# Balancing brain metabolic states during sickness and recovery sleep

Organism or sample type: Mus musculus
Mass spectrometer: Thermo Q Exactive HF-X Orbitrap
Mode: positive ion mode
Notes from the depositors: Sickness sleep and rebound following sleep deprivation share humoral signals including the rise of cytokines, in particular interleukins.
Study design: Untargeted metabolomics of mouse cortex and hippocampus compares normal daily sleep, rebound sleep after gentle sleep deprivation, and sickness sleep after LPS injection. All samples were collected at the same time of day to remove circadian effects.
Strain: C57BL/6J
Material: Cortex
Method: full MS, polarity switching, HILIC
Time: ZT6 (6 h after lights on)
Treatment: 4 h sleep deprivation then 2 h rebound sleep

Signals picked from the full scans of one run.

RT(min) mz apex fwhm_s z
7.74 144.096 7.3e5 10 -
7.74 373.182 6.3e5 7 -
7.74 118.065 5.2e5 14 -
7.74 393.168 4.8e5 10 -
7.74 115.087 4.7e5 8 -
7.74 375.189 3.3e5 7 -
7.74 162.714 3.1e5 11 -
7.74 161.514 3.1e5 7 -
7.74 236.073 2.7e5 18 -
7.76 91.054 2.1e6 18 -
7.76 315.158 8.2e5 46 -
7.76 403.196 7.4e5 11 -
7.76 129.091 6.7e5 7 -
7.76 162.124 5.7e5 10 -
7.76 213.092 5.1e5 68 -
7.76 383.209 4.1e5 6 -
7.76 163.075 4.1e5 142 -
7.76 117.091 3.8e5 46 -
7.76 87.044 3.2e5 11 -
7.76 182.061 3.1e5 10 -
7.76 136.105 3.0e5 51 -
7.76 184.068 3.0e5 8 -
7.78 143.107 8.8e5 331 -
7.78 192.086 5.4e5 10 -
7.80 167.061 5.3e6 8 1
7.80 276.144 2.1e6 10 1
7.80 202.180 1.3e6 23 -
7.80 212.089 1.2e6 12 -
7.80 212.089 1.1e6 24 -
7.80 279.118 4.0e5 17 -
7.82 122.081 5.1e6 21 -
7.82 166.053 2.2e6 7 -
7.82 149.117 3.9e5 78 -
7.82 147.076 3.8e5 64 -
7.82 195.123 3.5e5 47 -
7.82 144.102 3.2e5 10 -
7.84 172.067 4.7e6 9 -
7.84 172.170 1.6e6 19 1
7.84 194.117 1.0e6 59 -
7.84 212.105 4.4e5 14 -
7.84 226.107 2.6e5 64 -
7.85 177.055 1.0e6 350 -
7.85 119.085 3.0e5 64 -
7.87 124.087 5.0e6 34 -
7.87 128.107 4.6e6 3 -
7.87 135.102 3.2e6 6 -
7.87 176.971 2.1e6 34 -
7.87 250.051 9.4e5 84 -
7.87 161.096 3.1e5 46 -
7.89 234.077 3.0e6 84 -
7.89 212.099 2.3e6 6 -
7.89 148.097 7.5e5 24 -
7.89 134.118 6.8e5 15 -
7.89 262.128 3.7e5 15 -
7.91 175.108 3.3e6 3 -
7.91 205.068 1.9e6 5 -
7.91 217.155 4.6e5 11 -
7.91 201.016 4.4e5 9 -
7.91 391.960 3.5e5 27 -
7.97 205.068 3.6e6 6 1
7.97 200.113 5.5e5 10 -
7.97 111.044 3.6e5 37 -
7.97 104.062 2.7e5 52 -
7.99 90.091 8.0e5 19 -
7.99 246.145 4.8e5 10 -
8.01 282.119 2.1e6 11 1
8.01 183.086 1.9e6 10 -
8.01 132.102 1.9e6 8 -
8.01 248.113 5.7e5 10 -
8.01 129.055 5.2e5 10 -
8.01 165.076 3.3e5 12 -
8.04 192.050 2.7e6 16 -
8.04 130.159 2.2e6 12 1
8.06 423.182 1.0e6 31 -
8.06 180.087 8.3e5 14 -
8.06 197.044 3.6e5 11 -
8.06 104.079 2.5e5 47 -
8.08 413.176 2.3e6 10 1
8.08 543.182 7.4e5 12 1
8.08 350.101 6.1e5 11 1
8.08 151.039 2.5e5 10 -
8.10 135.101 3.2e6 23 -
8.10 348.069 1.4e6 11 1
8.10 121.028 7.6e5 11 -
8.10 220.190 7.5e5 14 -
8.10 314.084 6.9e5 11 -
8.10 641.200 6.1e5 8 1
8.10 256.081 6.0e5 11 -
8.10 112.076 3.9e5 14 -
8.10 214.071 3.0e5 11 -
8.12 322.106 1.5e6 10 1
8.12 123.084 3.3e5 14 -
8.12 261.119 3.2e5 9 -
8.14 132.065 3.7e5 10 -
8.16 146.980 7.1e5 70 -
8.18 128.107 4.7e6 49 -
8.18 349.117 4.6e6 19 1
8.18 114.066 2.0e6 20 -
8.18 144.982 1.6e6 85 -
8.21 176.092 7.1e5 14 -
8.23 203.052 7.5e5 19 -
8.23 362.101 3.0e5 10 -
8.25 192.050 4.3e6 18 1
8.25 176.971 2.7e6 19 -
8.25 210.061 1.9e6 23 -
8.25 385.128 1.6e6 9 1
8.25 174.040 1.0e6 23 -
8.25 90.055 4.5e5 12 -
8.27 308.091 3.1e6 25 -
8.27 170.092 2.6e6 21 1
8.27 124.097 1.9e6 94 -
8.27 86.060 1.7e6 61 -
8.27 193.998 9.6e5 39 -
8.27 148.060 4.8e5 34 -
8.27 254.948 3.6e5 15 -
8.27 104.079 2.6e5 28 -
8.29 132.102 3.0e6 26 1
8.29 263.073 2.1e6 10 1
8.29 134.081 1.3e6 11 -
8.29 364.117 1.1e6 19 1
8.29 199.021 5.8e5 9 -
8.29 169.049 4.1e5 12 -
8.29 376.016 2.5e5 6 -
8.31 124.087 4.0e6 8 1
8.31 290.134 2.7e6 9 1
8.31 212.089 1.2e6 30 -
8.31 187.060 6.6e5 12 -
8.31 78.067 6.5e5 7 -
8.31 298.039 5.6e5 10 -
8.31 223.081 5.1e5 12 -
8.31 263.002 3.5e5 9 -
8.31 233.150 3.1e5 8 -
8.31 380.972 3.1e5 7 -
8.31 104.062 2.4e5 11 -
8.33 135.101 3.2e6 93 -
8.33 168.077 5.3e5 9 -
8.33 383.039 3.3e5 7 -
8.33 302.995 3.2e5 9 -
8.33 240.107 3.1e5 9 -
8.34 198.953 6.3e5 13 -
8.34 622.787 3.9e5 9 2
8.34 85.028 3.8e5 16 -
8.34 574.094 3.7e5 8 -
8.34 309.094 3.5e5 21 -
8.34 302.071 2.9e5 15 -
8.36 74.060 5.6e6 8 1
8.36 177.039 4.4e6 11 1
8.36 265.085 1.2e6 10 1
8.36 296.097 1.1e6 8 -
8.36 360.149 6.7e5 9 -
8.36 84.044 6.4e5 11 -
8.36 361.057 5.5e5 8 -
8.36 97.028 5.0e5 16 -
8.36 484.146 3.7e5 7 -
8.36 304.083 3.4e5 6 -
8.36 129.018 2.9e5 12 -
8.38 212.098 2.8e6 6 -
8.38 148.004 1.8e6 7 -
8.38 212.120 1.1e6 11 -
8.38 194.066 1.0e6 12 -
8.38 95.013 6.0e5 10 -
8.38 141.018 4.4e5 10 -
8.38 203.139 4.3e5 8 -
8.38 301.985 3.9e5 9 -
8.38 480.115 3.7e5 6 -
8.38 301.108 3.3e5 7 -
8.40 124.087 4.5e6 6 -
8.40 78.067 2.6e6 9 -
8.40 124.073 2.4e6 8 -
8.40 245.080 1.3e6 8 -
8.40 212.101 1.2e6 9 -
8.40 120.068 9.7e5 7 -
8.40 523.047 7.0e5 7 -
8.40 250.090 5.2e5 9 -
8.40 398.033 4.8e5 6 -
8.40 212.105 3.5e5 9 -
8.40 120.069 3.1e5 4 -
8.40 120.070 3.0e5 4 -
8.42 170.092 2.8e6 16 -
8.42 118.123 2.4e6 10 -
8.42 212.069 1.1e6 7 -
8.42 102.128 1.1e6 78 -
8.42 773.076 8.4e5 7 -
8.42 120.055 8.0e5 7 -
8.42 276.191 4.9e5 9 -
8.42 495.109 4.8e5 4 -
8.42 121.063 4.2e5 8 -
8.42 620.123 4.2e5 7 -
8.42 166.086 2.9e5 13 -
8.42 247.129 2.7e5 7 -
8.44 241.129 1.8e6 9 1
8.44 212.089 1.6e6 12 -
8.44 212.090 1.1e6 8 -
8.44 120.063 7.5e5 6 -
8.44 124.999 5.4e5 8 -
8.44 775.073 2.7e5 4 -
8.44 100.112 2.6e5 19 -
8.46 212.121 7.6e5 7 -
8.46 106.086 3.7e5 28 -
8.47 170.058 4.8e6 8 -
8.47 198.097 2.9e6 13 -
8.47 282.099 5.7e5 25 -
8.47 174.076 3.4e5 4 -
8.47 131.118 2.5e5 56 -
8.49 191.103 4.8e6 7 -
8.49 876.109 1.8e6 13 1
8.49 634.593 9.5e5 7 -
8.49 442.128 6.4e5 4 -
8.49 752.094 5.6e5 13 -
8.49 304.248 4.1e5 76 -
8.51 259.107 4.8e6 8 -
8.51 258.092 2.2e6 4 -
8.51 688.587 1.5e6 10 1
8.51 86.096 6.1e5 9 -
8.51 107.070 5.6e5 351 -
8.51 219.174 5.1e5 13 -
8.53 393.077 1.6e6 10 -
8.53 258.131 1.5e6 9 -
8.53 363.087 9.7e5 11 -
8.53 327.008 7.8e5 218 -
8.53 768.121 7.3e5 11 1
8.55 127.021 5.0e6 11 -
8.55 376.051 4.5e6 9 -
8.55 258.125 4.2e6 9 -
8.55 258.097 4.2e6 9 -
8.55 233.113 1.3e6 11 -
8.55 518.092 1.0e6 8 -
8.55 215.164 6.4e5 212 -
8.55 71.072 5.1e5 9 -
8.57 174.087 1.7e6 9 -
8.57 259.320 1.6e6 10 -
8.57 256.908 1.4e6 11 -
8.57 813.601 1.4e6 6 1
8.57 102.128 1.1e6 16 -
8.57 238.964 6.4e5 10 -
8.57 440.061 4.7e5 12 -
8.57 166.026 4.2e5 7 -
8.59 126.033 4.7e6 10 -
8.59 126.019 4.3e6 12 -
8.59 283.109 2.7e6 8 -
8.59 108.011 2.6e6 11 -
8.59 127.019 2.4e6 11 -
8.59 751.094 2.4e6 15 -
8.59 126.026 1.8e6 7 -
8.59 445.162 9.7e5 9 -
8.59 126.013 8.5e5 10 -
8.59 364.080 7.9e5 9 -
8.59 121.086 3.4e5 9 -
8.60 515.212 5.3e6 7 -
8.60 361.087 4.5e6 10 -
8.60 446.159 3.5e6 10 -
8.60 98.984 2.9e6 8 -
8.60 261.604 2.8e6 7 -
8.60 86.096 1.7e6 4 -
8.60 240.099 1.1e6 10 -
8.60 878.106 9.2e5 12 -
8.60 166.062 6.6e5 7 -
8.62 336.087 4.9e6 11 -
8.62 445.119 1.4e6 16 -
8.62 628.075 1.2e6 12 -
8.62 280.092 9.7e5 11 -
8.64 136.022 1.2e6 227 -
8.66 389.179 5.3e6 8 -
8.66 258.095 2.1e6 9 -
8.70 230.096 5.2e6 7 -
8.70 132.519 4.4e6 15 -
8.70 131.636 4.2e6 12 -
8.70 215.069 2.5e6 4 -
8.70 426.047 1.8e6 7 -
8.70 536.165 1.5e6 15 -
8.72 94.062 2.1e6 10 -
8.73 115.050 2.4e6 12 -
8.73 72.055 1.7e6 7 -
8.75 131.635 2.3e6 9 -
8.75 264.143 2.2e6 8 -
8.75 65.785 1.2e6 7 -
8.75 87.017 9.7e5 12 -
8.75 304.287 6.7e5 12 -
8.77 479.139 3.5e6 8 -
8.77 72.055 2.3e6 7 -
8.77 349.067 2.2e6 12 -
8.77 87.016 1.4e6 12 -
8.77 65.786 1.2e6 7 -
8.81 343.164 4.0e6 16 -
8.81 87.079 2.2e6 15 -
8.81 370.052 1.1e6 10 -
8.81 238.967 9.3e5 10 -
8.83 136.062 5.3e6 12 -
8.83 695.133 3.5e6 9 -
8.85 559.158 1.2e6 6 -
8.87 261.144 2.1e6 10 -
8.87 79.021 6.6e5 9 -
8.88 83.060 3.7e6 8 -
8.88 255.145 1.8e6 10 -
8.88 519.178 1.6e6 8 -
8.88 346.047 9.5e5 12 -
8.90 330.073 3.9e6 17 -
8.90 147.089 2.2e6 7 -
8.90 110.027 1.6e6 8 -
8.90 308.133 1.5e6 11 -
8.90 113.000 1.5e6 9 -
8.90 122.081 1.5e6 7 -
8.92 179.048 5.5e6 10 -
8.92 147.061 4.8e6 4 -
8.92 233.059 3.4e6 10 -
8.92 189.123 1.8e6 6 -
8.92 291.064 1.7e6 10 -
8.92 120.065 1.4e6 8 -
8.94 542.068 5.4e6 9 1
8.94 77.021 3.4e6 10 -
8.94 309.089 2.8e6 9 -
8.94 77.022 2.7e6 10 -
8.94 100.022 1.3e6 8 -
8.94 290.080 1.1e6 7 -
8.94 142.032 9.9e5 10 -
8.94 245.059 9.4e5 9 -
8.94 304.114 7.3e5 6 -
8.96 194.084 4.7e6 16 -
8.96 428.036 2.0e6 8 -
8.96 73.789 1.2e6 8 -
8.96 83.139 5.1e5 7 -
8.96 83.140 5.0e5 4 -
8.98 524.057 2.0e6 9 -
8.98 162.022 1.6e6 9 -
8.98 210.133 1.2e6 20 -
8.98 74.060 7.8e5 9 -
8.98 308.108 5.8e5 6 -
8.98 971.200 5.2e5 6 -
8.98 85.051 5.1e5 8 -
9.00 130.054 1.9e6 4 -
9.00 130.042 1.2e6 11 -
9.00 130.077 1.2e6 7 -
9.00 112.039 9.4e5 13 -
9.00 107.060 4.1e5 11 -
9.01 85.041 6.1e5 12 -
9.03 147.596 1.5e6 8 -
9.03 146.559 1.5e6 8 -
9.03 358.164 1.5e6 10 -
9.03 454.160 8.7e5 10 -
9.03 129.620 7.6e5 7 -
9.03 111.080 4.0e5 13 -
9.05 169.058 1.7e6 9 -
9.07 130.059 1.3e6 16 -
9.07 89.055 4.7e5 8 -
9.09 146.092 5.0e6 8 -
9.09 133.061 4.5e6 9 -
9.09 131.034 2.0e6 8 -
9.09 84.038 1.3e6 12 -
9.09 489.192 1.2e6 7 -
9.09 84.047 1.2e6 7 -
9.09 190.118 1.2e6 7 -
9.09 213.094 6.2e5 23 -
9.09 99.044 5.0e5 12 -
9.11 148.045 5.7e6 10 -
9.11 69.033 4.1e6 3 -
9.11 149.057 3.7e6 8 -
9.11 85.028 2.8e6 11 -
9.11 104.078 2.6e6 4 -
9.11 127.039 2.0e6 10 -
9.11 97.028 1.6e6 9 -
9.11 172.060 8.8e5 8 -
9.11 84.046 8.4e5 10 -
9.11 136.064 6.0e5 8 -
9.13 148.046 5.5e6 10 -
9.13 82.065 2.0e6 12 -
9.13 105.067 1.7e6 4 -
9.13 149.066 1.6e6 7 -
9.13 145.050 1.1e6 9 -
9.13 425.044 1.0e6 9 -
9.13 170.042 9.3e5 7 -
9.13 295.113 9.2e5 7 -
9.13 351.033 6.0e5 4 -
9.14 365.105 4.9e6 8 1
9.14 80.049 3.8e6 14 -
9.14 367.149 9.9e5 9 -
9.14 87.050 6.2e5 4 -
9.16 148.064 4.7e6 4 -
9.16 88.047 4.1e6 10 -
9.16 86.054 9.7e5 8 -
9.16 381.079 9.1e5 7 -
9.16 87.037 8.6e5 9 -
9.16 104.380 6.0e5 8 -
9.16 256.092 4.4e5 7 -
9.16 89.060 3.0e5 8 -
9.18 315.158 2.8e6 10 -
9.18 446.186 2.8e6 7 -
9.18 87.051 9.4e5 7 -
9.18 207.134 4.1e5 4 -
9.18 87.057 3.1e5 7 -
9.20 128.070 1.8e6 10 -
9.20 768.121 1.7e6 9 -
9.20 68.049 1.6e6 9 -
9.20 266.123 4.6e5 7 -
9.22 184.077 4.8e6 10 -
9.22 184.052 3.8e6 7 -
9.22 90.055 3.8e6 11 -
9.22 125.000 3.4e6 4 -
9.22 95.085 3.2e5 8 -
9.22 284.294 2.9e5 4 -
9.24 184.094 5.4e6 9 -
